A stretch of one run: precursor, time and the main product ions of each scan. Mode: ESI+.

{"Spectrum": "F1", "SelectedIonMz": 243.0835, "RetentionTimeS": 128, "productMz": [140.0497, 155.0734, 156.0747, 165.0501, 167.0157, 180.0438, 181.0440, 184.1042, 193.0379, 197.1201, 207.1350, 225.0714, 241.1031, 243.0851], "i": [14, 38, 18, 17, 12, 23, 14, 15, 14, 24, 16, 11, 26, 100]}

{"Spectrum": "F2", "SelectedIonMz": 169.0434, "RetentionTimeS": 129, "productMz": [109.0652, 112.0390, 122.1052, 123.0759, 152.1103, 154.8719], "i": [84, 45, 100, 44, 92, 28]}

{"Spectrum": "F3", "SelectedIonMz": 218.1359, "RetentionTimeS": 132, "productMz": [94.0752, 97.0649, 99.0451, 146.0887, 149.0114, 153.0858, 165.0622, 165.0839, 181.0911, 182.0873, 183.0988, 184.1101, 199.1380, 201.1205], "i": [11, 13, 42, 13, 13, 13, 19, 15, 10, 11, 100, 16, 28, 11]}

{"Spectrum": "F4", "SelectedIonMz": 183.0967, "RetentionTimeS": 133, "productMz": [93.0692, 97.0650, 101.0587, 106.0411, 113.0592, 123.0825, 125.0610, 133.0288, 137.0247, 137.0948, 155.1076, 159.9604, 165.0905, 166.0960], "i": [11, 22, 9, 6, 8, 20, 49, 8, 8, 13, 15, 8, 100, 10]}

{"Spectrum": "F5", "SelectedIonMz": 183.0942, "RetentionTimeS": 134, "productMz": [96.0637, 99.0422, 123.0791, 124.0836, 125.0604, 126.0625, 127.0787, 141.0249, 153.0648, 155.1081, 158.9736, 159.9669, 165.0898, 167.0651], "i": [5, 10, 12, 8, 33, 10, 5, 6, 10, 8, 6, 8, 100, 9]}

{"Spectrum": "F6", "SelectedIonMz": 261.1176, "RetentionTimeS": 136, "productMz": [136.0602, 136.0761, 155.0810, 185.0433, 188.0645, 189.0765, 209.1143, 215.0483, 219.0226, 241.1069, 242.9946, 243.1168, 244.0591, 261.1214], "i": [16, 20, 7, 10, 13, 7, 7, 10, 8, 10, 8, 13, 11, 100]}

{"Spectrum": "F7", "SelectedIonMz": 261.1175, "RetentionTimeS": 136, "productMz": [99.0845, 111.0487, 136.0760, 152.0815, 153.0910, 155.0716, 166.0909, 175.0253, 188.0751, 199.0974, 214.1113, 219.1031, 227.1602, 233.1329], "i": [35, 34, 91, 49, 100, 58, 37, 35, 62, 40, 53, 52, 76, 48]}

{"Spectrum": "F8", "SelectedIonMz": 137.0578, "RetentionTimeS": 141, "productMz": [123.0108], "i": [100]}

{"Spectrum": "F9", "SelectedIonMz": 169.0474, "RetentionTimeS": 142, "productMz": [95.0867, 109.0656, 110.0505, 111.0470, 125.0589, 126.0307, 141.0549, 142.0510, 151.0456, 166.0410, 169.0504], "i": [9, 8, 6, 9, 20, 10, 11, 9, 8, 10, 100]}

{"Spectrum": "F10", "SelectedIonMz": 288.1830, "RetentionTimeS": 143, "productMz": [86.0908, 118.0839, 140.0632, 143.1135, 157.0955, 159.1058, 163.0366, 171.1059, 175.0568, 175.1072, 183.0975, 227.1773, 254.0929, 255.1502], "i": [96, 42, 44, 48, 70, 55, 58, 98, 50, 100, 66, 69, 42, 57]}

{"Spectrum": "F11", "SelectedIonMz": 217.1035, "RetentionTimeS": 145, "productMz": [97.0779, 125.1097, 128.0808, 153.1009, 162.1082, 171.1189, 181.0815, 187.0788, 189.0938, 199.1028, 200.1027, 200.1331, 200.1503, 201.1179], "i": [39, 56, 55, 71, 46, 38, 36, 38, 31, 100, 40, 46, 41, 66]}

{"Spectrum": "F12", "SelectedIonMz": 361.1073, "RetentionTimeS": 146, "productMz": [140.0402, 167.0711, 181.0466, 182.0474, 185.0826, 195.1026, 199.0635, 199.0939, 199.1334, 202.0826, 233.1429, 271.1548, 325.0984, 343.0914], "i": [13, 23, 100, 14, 13, 10, 9, 10, 11, 8, 11, 9, 11, 14]}

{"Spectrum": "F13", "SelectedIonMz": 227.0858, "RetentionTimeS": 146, "productMz": [95.0508, 167.0694, 168.1149, 169.1129, 178.0609, 181.0469, 191.1087, 191.1674, 192.1834, 207.1067, 209.0761, 209.1176, 211.1355, 227.0895], "i": [15, 22, 16, 17, 18, 20, 16, 13, 12, 14, 19, 22, 12, 100]}

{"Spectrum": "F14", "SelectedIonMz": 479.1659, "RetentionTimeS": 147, "productMz": [170.0565, 178.0568, 185.0795, 194.0570, 209.0791, 227.0898, 228.0910, 251.0958, 251.1261, 263.0891, 281.0981, 299.1124, 311.1086, 317.1274], "i": [15, 17, 100, 15, 88, 88, 22, 15, 24, 21, 44, 39, 16, 22]}

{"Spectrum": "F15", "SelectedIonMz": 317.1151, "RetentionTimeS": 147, "productMz": [167.0719, 178.0591, 181.0860, 185.0773, 194.0578, 197.0798, 198.0877, 209.0791, 227.0892, 251.0877, 263.0923, 281.1014, 282.1145, 299.1114], "i": [27, 21, 10, 19, 29, 82, 13, 100, 53, 15, 14, 62, 10, 12]}

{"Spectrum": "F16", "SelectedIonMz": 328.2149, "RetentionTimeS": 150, "productMz": [97.0643, 116.0722, 136.0771, 169.1341, 191.1821, 197.1239, 211.1262, 229.1006, 229.1530, 230.1611, 251.1634, 267.1184, 285.2756, 293.1590], "i": [9, 7, 8, 9, 9, 17, 9, 9, 100, 14, 9, 9, 10, 8]}

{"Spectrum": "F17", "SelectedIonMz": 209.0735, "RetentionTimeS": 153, "productMz": [106.0405, 121.0754, 139.0372, 147.0762, 163.1142, 165.0542, 169.1205, 173.0930, 191.1071, 191.1414, 192.0699, 193.1201, 203.0222, 209.0773], "i": [3, 3, 4, 3, 6, 3, 5, 3, 4, 5, 4, 4, 3, 100]}

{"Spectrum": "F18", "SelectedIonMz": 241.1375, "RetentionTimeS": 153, "productMz": [94.0727, 102.0949, 111.0770, 132.1025, 135.0442, 159.1404, 161.0848, 177.0922, 180.1078, 189.1227, 197.1278, 205.1158, 223.1317, 241.1408], "i": [6, 6, 6, 10, 5, 7, 5, 7, 5, 7, 12, 11, 7, 100]}

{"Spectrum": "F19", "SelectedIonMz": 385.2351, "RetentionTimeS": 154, "productMz": [95.0847, 107.0825, 155.0813, 163.1129, 189.1264, 207.1369, 209.1143, 215.1384, 225.1491, 255.1428, 268.1697, 272.1605, 383.1958, 385.2408], "i": [9, 6, 9, 7, 7, 45, 5, 100, 8, 9, 11, 20, 12, 42]}

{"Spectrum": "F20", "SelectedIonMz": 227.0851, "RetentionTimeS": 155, "productMz": [121.0662, 127.1450, 140.0462, 155.0704, 156.0715, 161.0123, 167.1045, 173.1394, 181.0507, 191.1375, 208.1436, 209.0803, 209.1143, 215.0594], "i": [11, 12, 9, 42, 8, 10, 11, 7, 100, 9, 8, 20, 15, 8]}

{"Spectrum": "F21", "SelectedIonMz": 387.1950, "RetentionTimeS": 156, "productMz": [95.0810, 123.0828, 165.1257, 169.1348, 171.1124, 189.1279, 207.1365, 208.1386, 215.1375, 216.1423, 225.1485, 272.1597, 371.2182, 385.2430], "i": [4, 7, 4, 7, 5, 9, 100, 13, 57, 7, 7, 12, 4, 27]}

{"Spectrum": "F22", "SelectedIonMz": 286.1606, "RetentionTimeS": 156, "productMz": [95.0504, 97.1055, 126.0643, 167.0676, 172.0586, 173.0618, 195.1132, 213.1142, 240.1617, 251.1257, 253.1447, 266.1370, 267.1552, 284.1502], "i": [6, 5, 5, 9, 100, 11, 5, 6, 11, 9, 6, 5, 8, 9]}

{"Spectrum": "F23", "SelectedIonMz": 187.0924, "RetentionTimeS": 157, "productMz": [95.0842, 109.0618, 123.0805, 141.0539, 141.0916, 142.0901, 151.0755, 163.1108, 164.0681, 168.0746, 169.0870, 170.0894, 171.1052, 187.0958], "i": [15, 3, 22, 3, 17, 4, 14, 3, 3, 3, 25, 4, 4, 100]}

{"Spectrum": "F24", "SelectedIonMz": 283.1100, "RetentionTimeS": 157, "productMz": [161.0978, 168.8802, 181.1987, 194.0722, 211.0998, 220.1434, 247.1277, 249.1094, 249.1430, 265.1389, 266.1412, 267.1609, 281.0970, 281.1359], "i": [15, 17, 17, 15, 15, 14, 46, 12, 13, 68, 21, 22, 12, 100]}

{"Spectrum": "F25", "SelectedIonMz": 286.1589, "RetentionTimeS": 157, "productMz": [81.0329, 128.0665, 172.0265, 172.0602, 173.0644, 195.1045, 209.1213, 213.1123, 240.1581, 241.1583, 267.1264, 267.1679, 269.1377, 284.1118], "i": [5, 6, 5, 100, 10, 5, 4, 8, 15, 6, 8, 5, 4, 8]}

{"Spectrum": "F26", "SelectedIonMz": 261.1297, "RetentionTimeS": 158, "productMz": [99.0423, 104.0522, 113.0547, 123.0746, 125.0946, 141.0881, 169.0837, 188.1017, 207.1005, 215.1435, 223.1378, 225.1519, 243.1241, 244.1239], "i": [6, 7, 11, 7, 7, 6, 6, 9, 10, 6, 7, 5, 100, 21]}

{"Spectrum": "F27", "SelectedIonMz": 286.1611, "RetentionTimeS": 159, "productMz": [153.0840, 163.0614, 167.0686, 172.0603, 173.0625, 188.1051, 189.1356, 195.1070, 211.0939, 213.1108, 222.1458, 240.1538, 284.1501, 286.1649], "i": [2, 4, 7, 100, 10, 2, 4, 3, 3, 16, 3, 7, 7, 60]}

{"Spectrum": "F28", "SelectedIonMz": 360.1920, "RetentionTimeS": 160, "productMz": [112.0499, 172.0495, 181.0594, 209.0528, 212.2154, 229.1018, 229.1582, 230.1597, 235.0984, 264.1396, 293.0839, 306.0100, 358.1896, 360.1958], "i": [11, 13, 16, 18, 12, 18, 37, 34, 11, 10, 13, 10, 14, 100]}

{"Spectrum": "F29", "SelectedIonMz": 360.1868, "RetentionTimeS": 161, "productMz": [98.9743, 104.0506, 123.0421, 172.0595, 182.1036, 184.0686, 217.1329, 229.0944, 229.1534, 229.1922, 243.1313, 243.1535, 344.0492, 358.1947], "i": [16, 12, 14, 40, 14, 13, 13, 15, 100, 15, 20, 17, 13, 26]}

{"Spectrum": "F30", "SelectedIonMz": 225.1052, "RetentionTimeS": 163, "productMz": [95.0853, 99.0451, 100.9916, 127.0799, 149.0993, 151.0820, 152.0803, 167.0697, 196.1456, 207.0645, 207.0918, 207.1375, 208.0957, 225.1069], "i": [6, 7, 8, 10, 10, 11, 6, 18, 8, 9, 12, 22, 13, 100]}

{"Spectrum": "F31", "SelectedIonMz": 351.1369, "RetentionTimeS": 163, "productMz": [106.0522, 191.0794, 191.1034, 206.0871, 251.1290, 253.1138, 275.1279, 300.1239, 331.1768, 332.1961, 334.1670, 349.1491, 349.1982, 351.1412], "i": [14, 16, 14, 22, 17, 20, 24, 13, 16, 19, 22, 12, 12, 100]}

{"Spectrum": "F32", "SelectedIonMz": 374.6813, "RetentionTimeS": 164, "productMz": [102.0517, 129.1006, 148.1166, 167.0819, 168.0818, 185.0919, 215.0835, 217.1358, 233.0932, 243.0777, 244.1645, 245.1691, 261.0879, 340.1302], "i": [7, 7, 6, 62, 9, 23, 16, 17, 36, 32, 100, 18, 24, 27]}

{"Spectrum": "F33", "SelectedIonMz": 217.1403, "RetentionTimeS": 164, "productMz": [87.0397, 97.1008, 107.0828, 109.1015, 125.0939, 127.1031, 138.0600, 144.0929, 170.0594, 181.0856, 199.1009, 200.1309, 201.1124, 217.1423], "i": [7, 7, 12, 8, 5, 6, 6, 6, 5, 6, 7, 7, 6, 100]}

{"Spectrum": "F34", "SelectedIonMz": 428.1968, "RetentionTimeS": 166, "productMz": [104.1061, 118.0912, 184.0691, 185.0631, 186.1107, 187.1200, 207.0624, 215.0849, 247.1141, 284.1186, 321.0778, 402.9873, 410.1939, 428.2021], "i": [17, 2, 36, 4, 2, 2, 2, 2, 8, 4, 3, 2, 4, 100]}

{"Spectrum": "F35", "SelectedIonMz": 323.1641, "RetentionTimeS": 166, "productMz": [93.0732, 115.0897, 132.0886, 167.1046, 185.1204, 195.0969, 203.1320, 213.1066, 231.1096, 241.1407, 305.1599, 306.1681, 321.1220, 321.1525], "i": [13, 10, 11, 15, 32, 19, 15, 35, 12, 13, 100, 11, 12, 13]}

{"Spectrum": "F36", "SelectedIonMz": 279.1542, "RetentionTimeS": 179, "productMz": [100.0408, 105.0722, 139.1071, 143.0988, 165.0911, 183.0975, 185.1194, 186.1257, 193.1252, 220.1120, 221.1396, 260.1572, 263.1337, 279.1538], "i": [11, 13, 14, 11, 11, 12, 13, 14, 16, 11, 11, 13, 16, 100]}

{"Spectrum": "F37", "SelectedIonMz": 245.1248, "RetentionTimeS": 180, "productMz": [95.0472, 121.1043, 126.1015, 169.0906, 169.1213, 187.0954, 199.0970, 208.1126, 208.1408, 209.1442, 211.1304, 217.1316, 227.1304, 245.1258], "i": [6, 6, 6, 7, 6, 5, 18, 6, 6, 5, 11, 12, 5, 100]}

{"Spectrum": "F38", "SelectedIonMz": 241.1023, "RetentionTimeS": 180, "productMz": [109.0651, 141.0902, 143.1070, 150.9999, 152.0676, 164.1124, 178.9791, 179.1056, 181.0866, 183.0989, 205.1176, 222.1127, 239.2234, 241.1047], "i": [7, 10, 9, 6, 9, 6, 6, 12, 8, 9, 6, 8, 6, 100]}

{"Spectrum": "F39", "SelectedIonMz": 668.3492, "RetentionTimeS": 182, "productMz": [181.0482, 184.1100, 201.1219, 212.1038, 213.1114, 229.1541, 230.1575, 309.1421, 327.1710, 343.1946, 369.2227, 440.2074, 440.2473, 441.2525], "i": [13, 18, 11, 37, 14, 92, 11, 9, 14, 15, 11, 20, 100, 24]}

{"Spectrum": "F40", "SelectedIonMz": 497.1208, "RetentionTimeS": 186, "productMz": [123.0442, 140.0517, 181.0476, 182.0530, 183.0492, 199.0613, 253.1450, 265.1418, 267.1100, 267.1561, 268.1615, 325.0941, 343.1033, 344.1041], "i": [3, 2, 100, 8, 2, 11, 9, 3, 2, 63, 10, 8, 19, 4]}

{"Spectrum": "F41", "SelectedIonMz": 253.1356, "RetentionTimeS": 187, "productMz": [91.0571, 117.0920, 135.0632, 163.1062, 171.1022, 181.0592, 189.0835, 193.1645, 210.1133, 219.2067, 223.0996, 234.1481, 235.0856, 235.1349], "i": [53, 41, 38, 100, 42, 38, 53, 51, 39, 37, 51, 38, 58, 92]}

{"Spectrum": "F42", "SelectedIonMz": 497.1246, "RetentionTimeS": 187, "productMz": [181.0489, 182.0556, 183.0594, 251.1348, 253.1420, 267.1575, 268.1601, 269.1365, 269.1561, 312.1400, 320.0848, 325.0878, 343.1077, 495.2300], "i": [100, 14, 4, 4, 12, 75, 11, 5, 5, 4, 5, 5, 22, 4]}

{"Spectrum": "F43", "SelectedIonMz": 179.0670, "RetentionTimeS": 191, "productMz": [99.0389, 119.9331, 147.0402, 148.0411, 160.1201, 161.0588, 162.0632, 179.0706], "i": [6, 2, 12, 8, 6, 9, 3, 100]}

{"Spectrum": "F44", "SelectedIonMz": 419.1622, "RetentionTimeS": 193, "productMz": [167.0710, 173.0610, 174.0643, 190.0584, 205.0858, 206.0887, 217.0854, 235.0969, 247.0962, 265.1058, 266.1124, 315.0853, 330.1029, 401.1550], "i": [49, 58, 17, 12, 100, 15, 46, 64, 30, 52, 13, 25, 13, 17]}

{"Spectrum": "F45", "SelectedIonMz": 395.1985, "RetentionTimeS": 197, "productMz": [103.0509, 145.0849, 162.0593, 167.0744, 177.0946, 209.1213, 249.1424, 299.1191, 318.1816, 329.2091, 334.2157, 377.1898, 393.1938, 395.2028], "i": [7, 7, 10, 7, 10, 9, 7, 7, 7, 7, 7, 8, 12, 100]}

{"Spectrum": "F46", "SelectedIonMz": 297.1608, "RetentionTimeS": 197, "productMz": [129.0894, 141.0935, 173.0972, 177.1159, 195.1398, 220.1666, 230.0319, 237.1088, 238.1097, 243.1451, 257.2437, 263.0816, 277.1505, 295.1516], "i": [37, 32, 30, 30, 51, 42, 29, 36, 32, 31, 56, 39, 50, 100]}

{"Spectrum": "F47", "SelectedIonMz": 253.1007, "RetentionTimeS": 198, "productMz": [86.0948, 99.0436, 110.0672, 125.0560, 173.0162, 195.0934, 197.1214, 217.1593, 218.1644, 224.1465, 233.1492, 235.1171, 251.1287, 253.1005], "i": [10, 10, 8, 12, 10, 11, 13, 13, 10, 8, 12, 12, 8, 100]}

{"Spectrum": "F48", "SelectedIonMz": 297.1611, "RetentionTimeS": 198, "productMz": [81.0630, 121.0607, 128.0625, 136.0703, 180.1129, 199.1091, 221.1126, 235.1329, 237.1142, 252.1623, 257.2484, 263.1697, 279.1451, 295.1450], "i": [88, 69, 80, 64, 79, 77, 69, 75, 77, 86, 76, 66, 97, 100]}

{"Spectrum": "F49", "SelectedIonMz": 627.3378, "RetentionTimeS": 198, "productMz": [137.0430, 229.1550, 230.1550, 267.1588, 286.1732, 325.1753, 341.2028, 351.1829, 367.2057, 381.1900, 383.2280, 384.2283, 463.2003, 624.0217], "i": [18, 74, 18, 19, 49, 28, 16, 19, 28, 19, 100, 28, 17, 42]}

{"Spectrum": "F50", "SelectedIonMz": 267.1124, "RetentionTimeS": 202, "productMz": [85.0668, 117.0733, 123.0872, 128.0841, 147.0416, 155.0814, 181.0479, 189.1252, 195.1152, 204.1001, 249.1435, 250.1439, 253.1320, 265.1430], "i": [41, 50, 39, 45, 42, 100, 42, 65, 42, 40, 54, 38, 38, 58]}

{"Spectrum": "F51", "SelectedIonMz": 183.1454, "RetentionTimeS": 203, "productMz": [93.0665, 137.0952, 139.0712, 147.9661, 155.0654, 156.1402, 157.1391, 162.1772, 177.9804, 183.1484], "i": [7, 10, 10, 14, 11, 64, 17, 5, 4, 100]}

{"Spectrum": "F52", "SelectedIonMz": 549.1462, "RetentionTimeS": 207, "productMz": [109.0278, 181.0474, 202.1064, 227.0446, 233.0839, 244.1024, 265.0980, 269.1116, 293.0736, 314.1371, 337.1928, 338.1018, 352.1354, 547.2477], "i": [38, 100, 36, 38, 46, 35, 40, 46, 34, 45, 46, 42, 51, 92]}

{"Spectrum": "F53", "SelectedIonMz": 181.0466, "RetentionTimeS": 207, "productMz": [172.0617], "i": [100]}

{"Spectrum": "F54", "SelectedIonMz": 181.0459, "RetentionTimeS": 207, "productMz": [125.0585, 156.0425, 164.1025, 165.0559, 175.0249, 181.0498], "i": [8, 6, 4, 6, 5, 100]}

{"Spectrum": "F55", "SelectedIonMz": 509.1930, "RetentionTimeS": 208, "productMz": [181.0487, 181.1151, 182.0558, 183.0564, 187.1014, 209.1501, 253.0668, 267.1163, 316.1997, 325.0887, 343.0970, 351.1964, 449.1240, 507.2575], "i": [100, 5, 9, 5, 5, 6, 4, 8, 5, 11, 18, 4, 6, 18]}

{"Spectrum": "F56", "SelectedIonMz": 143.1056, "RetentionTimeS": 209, "productMz": [83.0848, 96.9816, 97.0963, 101.0891, 107.0821, 115.0738, 119.9152, 125.0949, 126.0993, 127.0829, 143.1091], "i": [8, 3, 30, 8, 8, 10, 3, 100, 17, 10, 88]}

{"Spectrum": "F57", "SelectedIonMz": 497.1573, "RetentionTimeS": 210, "productMz": [151.0402, 152.0428, 169.0511, 185.0823, 209.0883, 223.0928, 251.1806, 267.1196, 289.1423, 297.1497, 299.1475, 313.0989, 335.1259, 495.2403], "i": [99, 27, 45, 100, 27, 26, 27, 27, 24, 30, 30, 49, 25, 49]}

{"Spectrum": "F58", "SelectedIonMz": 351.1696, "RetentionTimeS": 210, "productMz": [105.0761, 122.0659, 143.1085, 163.0748, 173.0831, 184.0740, 215.1452, 219.1331, 293.1797, 314.1726, 333.2083, 349.1567, 349.2002, 351.1733], "i": [6, 6, 6, 6, 5, 7, 7, 6, 6, 9, 11, 8, 23, 100]}

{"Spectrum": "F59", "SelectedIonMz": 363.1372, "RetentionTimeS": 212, "productMz": [135.0713, 167.0689, 168.0729, 180.0880, 269.0829, 301.1078, 309.2114, 325.2037, 327.2146, 333.1279, 345.1264, 345.1859, 345.2121, 361.1854], "i": [5, 100, 6, 5, 6, 6, 11, 5, 5, 9, 5, 5, 5, 6]}

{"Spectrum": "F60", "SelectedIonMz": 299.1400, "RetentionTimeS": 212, "productMz": [99.0412, 149.0114, 167.1077, 223.1309, 228.0986, 237.1551, 251.0878, 265.1140, 265.1516, 273.0521, 281.1419, 281.1968, 283.1572, 297.1322], "i": [30, 32, 31, 76, 30, 39, 55, 31, 38, 34, 32, 37, 100, 40]}

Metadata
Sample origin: Mus musculus
Acquired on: maXis
Preparation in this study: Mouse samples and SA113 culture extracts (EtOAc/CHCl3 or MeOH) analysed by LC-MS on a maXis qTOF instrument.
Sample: group: G2
Title: Staphylococcus aureus SA113 - Mice atopic dermatitis experiments
MassIVE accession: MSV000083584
